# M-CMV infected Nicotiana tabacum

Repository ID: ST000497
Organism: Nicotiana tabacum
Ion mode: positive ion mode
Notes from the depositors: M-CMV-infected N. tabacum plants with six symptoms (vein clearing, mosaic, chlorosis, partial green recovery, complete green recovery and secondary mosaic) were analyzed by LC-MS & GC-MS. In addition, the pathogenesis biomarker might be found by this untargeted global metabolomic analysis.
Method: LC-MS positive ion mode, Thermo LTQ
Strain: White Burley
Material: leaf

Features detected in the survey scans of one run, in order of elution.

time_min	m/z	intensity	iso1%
3.75	365.3	1.9e4	-
3.75	146.1	1.9e4	-
3.75	143.1	1.8e4	-
3.75	461.4	1.6e4	-
3.75	80.2	1.6e4	-
3.75	763.1	1.6e4	-
3.75	155.1	1.6e4	-
3.75	103.1	1.5e4	-
3.75	455.3	1.4e4	-
3.75	177.1	1.3e4	-
3.75	527.6	1.3e4	-
3.75	387.3	3.6e4	-
3.75	317.2	2.2e4	-
3.75	130.1	1.8e4	-
3.75	473.4	1.5e4	-
3.75	458.8	1.2e4	-
3.75	411.5	1.2e4	-
3.75	276.1	1.1e4	-
3.76	350.5	4.3e4	-
3.76	92.1	4.2e4	-
3.76	386.2	1.3e4	-
3.76	428.5	1.3e4	-
3.76	354.3	1.1e4	-
3.77	401.4	2.9e4	24
3.77	270.2	2.5e4	-
3.77	436.3	1.3e4	-
3.77	570.4	1.1e4	-
3.77	861.6	3.4e4	-
3.77	176.1	2.7e4	-
3.77	838.7	2.3e4	-
3.77	285.3	2.3e4	-
3.77	157.1	2.1e4	-
3.77	545.6	1.5e4	-
3.78	236.1	5.8e4	-
3.78	115.1	2.3e4	-
3.78	345.3	1.7e4	-
3.78	821.3	1.7e4	-
3.78	247.1	1.6e4	-
3.78	297.0	1.6e4	-
3.78	144.1	1.5e4	-
